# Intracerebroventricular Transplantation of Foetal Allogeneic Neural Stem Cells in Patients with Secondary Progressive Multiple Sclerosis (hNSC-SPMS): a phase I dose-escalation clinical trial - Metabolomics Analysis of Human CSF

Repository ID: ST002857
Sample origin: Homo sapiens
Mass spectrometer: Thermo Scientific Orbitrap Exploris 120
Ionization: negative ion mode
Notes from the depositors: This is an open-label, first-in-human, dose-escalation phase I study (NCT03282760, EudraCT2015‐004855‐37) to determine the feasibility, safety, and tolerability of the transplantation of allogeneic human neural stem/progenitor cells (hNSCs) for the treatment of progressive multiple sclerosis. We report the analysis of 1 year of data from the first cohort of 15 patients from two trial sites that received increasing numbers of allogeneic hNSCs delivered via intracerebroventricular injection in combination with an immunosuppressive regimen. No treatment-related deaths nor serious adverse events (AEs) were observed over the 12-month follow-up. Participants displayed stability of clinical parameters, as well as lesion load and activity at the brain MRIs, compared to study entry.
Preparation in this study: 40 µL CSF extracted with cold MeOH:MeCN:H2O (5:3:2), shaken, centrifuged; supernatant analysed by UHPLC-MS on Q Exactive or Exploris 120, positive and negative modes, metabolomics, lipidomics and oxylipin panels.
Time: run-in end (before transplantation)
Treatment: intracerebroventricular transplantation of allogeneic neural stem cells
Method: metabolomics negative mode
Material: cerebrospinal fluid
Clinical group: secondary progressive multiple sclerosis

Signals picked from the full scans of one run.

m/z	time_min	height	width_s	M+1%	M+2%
128.035	2.92	1.1e5	4	-	-
902.522	2.92	1.1e5	7	-	-
171.103	2.92	9.8e4	7	-	-
469.283	2.92	9.0e4	3	-	-
329.288	2.92	8.8e4	7	-	-
869.186	2.92	1.5e6	2	-	-
132.868	2.92	1.1e6	9	-	-
371.066	2.92	1.0e6	2	26	20
325.184	2.92	8.9e5	25	24	-
748.148	2.92	8.8e5	1	57	33
443.242	2.92	5.6e5	2	-	-
248.080	2.92	3.8e5	22	-	-
818.592	2.92	3.3e5	8	47	-
575.106	2.92	3.0e5	3	-	-
501.086	2.92	2.8e5	5	-	-
677.550	2.92	2.8e5	2	-	-
275.054	2.92	2.7e5	4	-	-
236.096	2.92	2.2e5	4	-	-
589.336	2.92	1.9e5	1	-	-
956.151	2.92	1.7e5	3	75	-
419.152	2.92	1.5e5	2	-	-
803.086	2.92	1.5e5	1	-	-
298.156	2.92	1.3e5	2	-	-
526.109	2.92	1.3e5	1	-	-
569.329	2.92	1.2e5	1	-	-
873.182	2.92	1.1e5	2	-	-
353.201	2.92	1.0e5	1	-	-
876.507	2.92	8.8e4	7	67	-
160.943	2.92	8.7e4	3	-	-
664.105	2.92	8.7e4	2	-	-
159.066	2.92	8.5e4	4	-	-
648.110	2.92	8.4e4	1	-	-
674.129	2.92	7.2e4	1	-	-
349.055	2.92	6.8e4	6	-	-
136.892	2.93	7.4e5	3	-	-
524.112	2.93	5.6e5	4	-	-
134.866	2.93	4.1e5	20	-	-
135.895	2.93	3.0e5	2	-	-
377.290	2.93	1.9e5	4	-	-
797.126	2.93	1.8e5	1	-	-
285.083	2.93	1.8e5	3	-	-
277.051	2.93	1.4e5	3	-	-
201.957	2.93	1.3e5	7	-	-
240.077	2.93	1.1e5	1	-	-
481.302	2.93	1.0e5	2	-	-
470.261	2.93	9.9e4	3	-	-
882.083	2.93	9.6e4	3	-	-
929.133	2.93	5.2e5	4	81	100
817.579	2.93	2.2e5	7	-	-
293.179	2.93	1.3e5	11	-	-
115.040	2.93	7.5e4	7	-	-
376.297	2.94	9.8e5	7	12	-
309.174	2.94	9.2e4	2	-	-
137.892	2.94	8.1e4	5	-	-
794.547	2.94	7.8e4	5	-	-
393.278	2.94	7.7e4	6	-	-
423.074	2.94	2.0e5	7	-	-
477.074	2.94	1.1e5	1	-	-
372.120	2.94	9.3e4	2	-	-
179.035	2.94	7.8e4	2	-	-
179.056	2.94	6.9e4	9	-	-
136.863	2.95	3.4e5	2	-	-
418.344	2.95	1.1e5	5	-	-
689.111	2.95	8.4e4	4	-	-
366.222	2.95	7.3e4	1	-	-
89.024	2.95	5.7e5	14	-	-
595.102	2.95	4.2e5	2	52	30
82.954	2.95	2.2e5	4	-	-
655.123	2.95	1.7e5	1	-	-
631.079	2.95	1.4e5	1	-	-
724.108	2.95	1.1e5	3	-	-
633.076	2.95	1.1e5	1	-	-
535.403	2.95	1.0e5	2	-	-
523.062	2.95	9.8e4	2	-	-
723.107	2.95	9.1e4	2	-	-
842.591	2.95	8.7e4	4	-	-
576.107	2.95	8.3e4	6	-	-
241.072	2.95	7.7e4	6	-	-
115.004	2.95	7.5e4	6	-	-
391.306	2.96	7.7e5	6	26	-
731.066	2.96	6.2e5	2	43	40
857.093	2.96	5.4e5	2	85	94
821.117	2.96	4.9e5	2	73	73
127.001	2.96	3.1e5	7	-	-
377.299	2.96	1.2e5	2	-	-
519.104	2.96	1.1e5	4	-	-
74.991	2.96	7.7e4	4	-	-
84.951	2.96	7.5e4	4	-	-
511.108	2.96	1.2e6	1	28	40
811.142	2.96	9.7e5	2	69	80
535.153	2.96	5.6e5	2	49	-
68.996	2.96	3.6e5	23	-	-
368.265	2.96	2.3e5	5	-	-
838.161	2.96	2.3e5	2	-	-
538.127	2.96	1.6e5	1	-	-
884.112	2.96	1.5e5	2	72	68
248.582	2.96	1.3e5	5	-	-
225.008	2.96	1.2e5	5	-	-
403.325	2.96	1.0e5	4	-	-
840.160	2.96	9.9e4	3	-	-
66.010	2.96	9.5e4	7	-	-
71.014	2.96	8.0e4	5	-	-
141.017	2.96	1.2e6	7	6	-
299.081	2.96	1.0e5	7	-	-
448.064	2.96	9.8e4	4	-	-
343.171	2.96	8.5e4	3	-	-
875.494	2.96	7.8e4	5	-	-
685.115	2.97	1.2e6	3	67	39
155.002	2.97	4.9e5	7	-	-
417.341	2.97	4.1e5	6	-	-
87.009	2.97	2.3e5	9	-	-
161.914	2.97	1.1e5	6	-	-
113.989	2.97	8.6e4	3	-	-
194.906	2.97	8.3e4	8	-	-
126.936	2.97	7.9e4	6	-	-
835.132	2.97	7.0e4	2	-	-
138.860	2.97	6.9e4	5	-	-
844.607	2.97	4.3e5	9	-	-
166.994	2.97	2.5e5	7	-	-
953.123	2.97	2.1e5	5	-	-
101.024	2.97	2.1e5	7	-	-
839.161	2.97	1.8e5	3	-	-
94.981	2.97	1.7e5	8	-	-
654.144	2.97	1.1e5	6	-	-
357.014	2.97	9.7e4	5	-	-
655.141	2.97	8.3e4	6	-	-
268.236	2.97	8.1e4	3	-	-
589.336	2.97	7.3e4	2	-	-
535.412	2.97	7.3e4	4	-	-
117.056	2.97	7.1e4	3	-	-
817.136	2.97	6.8e4	2	-	-
373.045	2.98	1.3e6	2	26	20
445.085	2.98	3.5e5	2	33	19
447.064	2.98	3.3e5	5	-	-
830.591	2.98	1.6e5	9	-	-
774.205	2.98	9.7e4	3	-	-
707.077	2.98	9.5e4	4	-	-
222.125	2.98	7.6e4	6	-	-
748.146	2.98	2.7e5	2	-	-
241.039	2.98	1.4e5	2	-	-
116.972	2.98	1.3e5	7	-	-
463.096	2.98	1.2e5	2	-	-
372.294	2.98	9.3e4	6	-	-
371.066	2.99	8.0e5	2	21	17
724.126	2.99	2.8e5	2	-	-
732.156	2.99	1.4e5	1	-	-
587.107	2.99	9.9e4	4	-	-
415.307	2.99	1.0e6	3	30	-
391.262	2.99	3.6e5	2	28	34
209.013	2.99	1.8e5	1	-	-
387.097	2.99	9.7e4	5	-	-
167.020	2.99	8.4e4	1	-	-
255.088	2.99	8.3e4	6	-	-
431.069	2.99	7.3e4	3	-	-
797.166	2.99	7.1e4	2	-	-
301.023	2.99	6.7e4	5	-	-
731.176	3.00	1.2e6	4	-	-
801.108	3.00	5.3e5	4	67	-
747.191	3.00	4.7e5	4	-	-
401.291	3.00	2.2e5	3	-	-
775.202	3.00	9.1e4	1	-	-
507.085	3.00	8.8e4	1	-	-
749.190	3.00	8.0e4	2	-	-
118.970	3.00	7.1e4	5	-	-
267.233	3.00	4.7e5	3	-	-
771.188	3.00	7.4e4	3	-	-
732.176	3.01	5.4e5	4	48	13
773.204	3.01	1.8e5	4	-	-
351.203	3.01	1.2e5	6	-	-
631.079	3.01	8.2e4	2	-	-
898.153	3.01	7.3e4	2	-	-
809.162	3.01	7.2e4	2	-	-
726.178	3.01	2.8e5	3	57	50
748.191	3.01	1.7e5	4	-	-
168.989	3.01	8.9e4	7	-	-
381.259	3.01	8.9e4	1	-	-
281.249	3.01	7.5e4	2	-	-
919.058	3.01	6.8e4	2	-	-
403.306	3.02	5.6e5	2	32	-
857.093	3.02	4.5e5	2	-	-
859.092	3.02	4.0e5	2	-	-
379.262	3.02	2.3e5	1	-	-
795.148	3.02	1.1e5	2	75	64
118.016	3.02	9.8e4	8	-	-
599.061	3.04	2.0e5	2	-	-
509.064	3.04	8.5e5	1	39	25
567.088	3.04	7.5e5	2	32	22
539.093	3.04	5.4e5	2	38	-
603.086	3.04	3.8e5	2	52	57
304.964	3.04	3.4e5	1	-	-
725.126	3.04	3.2e5	1	32	39
727.074	3.04	2.9e5	2	65	-
437.025	3.04	2.4e5	1	-	-
453.037	3.04	2.1e5	2	-	-
527.074	3.04	1.9e5	1	-	-
579.041	3.04	1.8e5	1	-	-
589.071	3.04	1.5e5	1	-	-
696.150	3.04	1.2e5	1	-	-
146.035	3.04	1.1e5	2	-	-
699.148	3.04	9.1e4	1	-	-
701.165	3.05	2.6e5	2	-	-
745.118	3.05	2.5e5	1	67	74
885.112	3.05	1.3e5	3	-	-
732.134	3.05	1.3e5	2	-	-
135.042	3.05	1.1e5	4	-	-
507.031	3.05	8.1e4	3	-	-
655.068	3.05	1.7e5	3	-	-
723.108	3.05	1.4e6	3	53	-
599.078	3.05	7.1e5	3	31	-
726.105	3.05	4.7e5	3	72	-
713.110	3.05	1.4e5	3	-	-
752.125	3.05	1.2e5	2	-	-
871.144	3.05	1.1e5	3	-	-
341.270	3.05	1.1e5	1	-	-
309.174	3.05	9.2e4	6	-	-
524.135	3.05	7.1e4	2	-	-
821.117	3.06	5.8e5	2	-	-
822.117	3.06	5.2e5	2	-	-
955.122	3.06	1.8e5	4	-	-
919.058	3.06	1.7e5	1	87	-
954.123	3.06	1.7e5	3	-	-
663.123	3.06	1.4e5	1	-	-
917.060	3.06	1.4e5	2	77	-
654.089	3.06	1.3e5	2	-	-
825.113	3.06	1.1e5	1	-	-
902.522	3.06	1.1e5	14	-	-
757.155	3.06	9.7e4	3	-	-
786.144	3.06	7.6e4	2	-	-
806.134	3.06	1.4e6	2	56	46
838.161	3.06	3.3e5	3	72	51
816.138	3.06	1.7e5	3	-	-
775.165	3.06	1.5e5	2	-	-
661.128	3.06	1.4e5	2	-	-
894.102	3.06	1.2e5	3	-	-
266.151	3.06	9.1e4	6	-	-
707.077	3.07	3.5e5	2	63	71
881.084	3.07	2.0e5	3	80	-
787.146	3.07	9.8e4	1	-	-
893.101	3.07	1.3e5	3	-	-
734.095	3.07	9.6e4	2	-	-
669.121	3.08	1.5e6	2	55	33
811.142	3.08	1.5e6	3	64	85
725.105	3.08	9.1e5	3	-	-
795.147	3.08	6.5e5	3	73	83
579.070	3.08	5.3e5	2	45	33
750.127	3.08	2.2e5	3	73	-
431.032	3.08	2.0e5	3	-	-
822.166	3.08	1.8e5	2	59	36
581.050	3.08	1.7e5	5	-	-
804.575	3.08	1.1e5	4	-	-
776.167	3.08	9.9e4	2	-	-
895.100	3.08	7.9e4	2	-	-
138.860	3.08	7.3e4	9	-	-
759.170	3.08	2.5e5	3	44	43
871.165	3.08	1.1e5	4	-	-
163.040	3.08	9.0e4	1	-	-
119.933	3.08	9.0e4	5	-	-
874.142	3.08	7.9e4	6	-	-
741.160	3.08	7.3e4	2	-	-
524.112	3.09	2.0e5	11	-	-
645.130	3.09	9.2e4	8	-	-
522.137	3.09	3.1e5	13	-	-
703.117	3.09	8.0e4	2	-	-
867.187	3.09	7.8e4	8	-	-
146.035	3.09	7.6e4	3	-	-
91.022	3.09	6.8e5	11	-	-
519.391	3.09	3.5e5	11	-	-
523.062	3.09	2.1e5	2	41	-
842.592	3.09	1.0e5	3	-	-
366.222	3.09	9.9e4	4	-	-
227.202	3.09	8.3e4	10	-	-
632.079	3.09	7.9e4	2	-	-
903.525	3.09	7.6e4	13	-	-
284.268	3.09	7.4e4	7	-	-
533.406	3.10	1.4e6	5	33	-
315.075	3.10	5.2e5	10	-	-
445.139	3.10	4.4e5	2	31	17
149.010	3.10	4.2e5	10	-	-
830.592	3.10	1.1e5	4	63	-
505.051	3.10	9.9e4	5	-	-
377.300	3.10	9.5e4	9	-	-
387.115	3.10	9.4e4	2	-	-
802.560	3.10	9.4e4	13	-	-
594.375	3.10	8.5e4	10	-	-
782.095	3.10	8.3e4	1	-	-
502.087	3.10	8.1e4	4	-	-
857.093	3.10	1.4e6	2	75	91
242.176	3.10	3.4e5	1	14	-
804.107	3.10	2.8e5	2	-	-
745.118	3.10	2.1e5	1	49	57
467.287	3.10	1.5e5	5	-	-
874.490	3.10	1.2e5	14	-	-
939.052	3.10	1.2e5	1	-	-
783.091	3.10	1.1e5	2	-	-
240.077	3.10	7.9e4	6	-	-
179.056	3.10	7.1e4	3	-	-
821.117	3.11	8.2e5	2	68	58
884.112	3.11	3.0e5	1	65	46
157.123	3.11	1.2e5	2	-	-
431.123	3.11	9.8e4	2	-	-
342.178	3.11	8.0e4	5	-	-
385.118	3.11	4.5e5	2	18	-
421.095	3.11	1.3e5	2	-	-
465.307	3.11	9.5e4	8	-	-
171.103	3.11	8.9e4	10	-	-
226.025	3.11	7.8e4	2	-	-
379.262	3.12	1.4e6	2	23	30
445.085	3.12	1.1e6	2	29	21
224.028	3.12	7.8e5	4	-	-
365.218	3.12	5.8e5	10	-	-
225.025	3.12	4.5e5	4	-	-
305.197	3.12	4.2e5	4	-	-
523.133	3.12	1.8e5	9	-	-
241.039	3.12	1.5e5	2	-	-
505.106	3.12	1.2e5	2	-	-
301.023	3.12	8.6e4	5	-	-
463.095	3.12	8.3e4	2	-	-
316.075	3.12	7.3e4	9	-	-
617.482	3.12	7.0e4	4	-	-
299.026	3.12	7.5e5	2	-	-
374.044	3.12	3.7e5	2	-	-
375.042	3.12	3.1e5	2	-	-
521.101	3.12	2.6e5	2	27	-
491.359	3.12	2.4e5	1	-	-
473.385	3.12	2.0e5	4	-	-
300.026	3.12	1.5e5	3	-	-
449.294	3.12	1.5e5	10	-	-
447.064	3.12	1.4e5	6	-	-
869.164	3.12	1.3e5	8	76	-
129.056	3.12	1.0e5	10	-	-
481.061	3.12	8.4e4	1	-	-
389.077	3.12	8.0e4	7	-	-
149.061	3.12	7.6e4	10	-	-
315.058	3.12	7.5e4	9	-	-
197.022	3.12	6.7e4	7	-	-
551.130	3.13	5.9e5	2	39	26
614.125	3.13	5.8e5	1	47	30
591.100	3.13	3.9e5	1	31	-
389.040	3.13	2.7e5	1	-	-
519.104	3.13	2.0e5	2	39	-
201.957	3.13	1.3e5	12	-	-
467.315	3.13	1.3e5	1	-	-
465.073	3.13	1.2e5	1	-	-
329.288	3.13	7.2e4	9	-	-
121.030	3.13	7.0e4	5	-	-
769.041	3.13	6.8e4	1	-	-
118.933	3.13	6.1e5	4	-	-
799.069	3.13	1.2e5	2	74	88
132.868	3.14	1.0e6	11	-	-
871.143	3.14	1.3e5	2	-	-
873.142	3.14	1.2e5	4	-	-
169.834	3.14	9.5e4	5	-	-
875.143	3.14	7.2e4	5	-	-
291.200	3.14	6.9e4	8	-	-
367.262	3.14	1.5e6	9	-	-
631.078	3.14	9.8e5	2	40	55
595.102	3.14	9.0e5	2	48	33
136.892	3.14	7.0e5	3	-	-
417.341	3.14	7.0e5	3	21	-
159.939	3.14	6.0e5	14	-	-
729.626	3.14	5.3e5	2	46	19
341.174	3.14	4.9e5	10	-	-
275.054	3.14	3.4e5	9	-	-
495.318	3.14	2.5e5	2	28	-
533.455	3.14	2.0e5	1	-	-
658.097	3.14	1.9e5	2	60	35
536.381	3.14	1.7e5	5	22	-
323.220	3.14	1.5e5	2	-	-
717.356	3.14	1.4e5	2	-	-
180.034	3.14	1.4e5	13	-	-
721.128	3.14	1.1e5	5	73	60
485.271	3.14	1.0e5	5	-	-
393.296	3.14	8.6e4	9	-	-
599.526	3.14	8.1e4	2	-	-
133.992	3.14	6.8e4	7	-	-
511.473	3.14	6.9e5	1	39	-
161.914	3.14	2.0e5	2	-	-
313.192	3.14	1.5e5	2	-	-
291.210	3.14	1.4e5	2	-	-
872.165	3.14	7.5e4	6	-	-
301.239	3.15	2.2e5	2	34	-
93.021	3.15	1.2e5	3	-	-
163.040	3.15	7.0e4	7	-	-
337.236	3.15	4.4e5	2	26	-
512.362	3.15	2.8e5	5	-	-
561.438	3.15	2.2e5	2	41	-
343.171	3.15	2.0e5	9	18	-
791.375	3.15	1.9e5	1	71	36
917.059	3.15	1.1e5	1	55	-
140.986	3.15	9.1e4	8	-	-
784.074	3.15	9.0e4	2	-	-
525.112	3.15	8.9e4	10	-	-
613.559	3.15	7.5e4	4	-	-
241.072	3.15	7.0e4	4	-	-
421.148	3.15	6.7e4	2	-	-
734.096	3.16	1.3e6	2	64	38
789.036	3.16	7.7e5	1	60	47
65.015	3.16	5.2e5	10	-	-
717.105	3.16	5.1e5	1	68	48
927.340	3.16	4.5e5	1	80	42
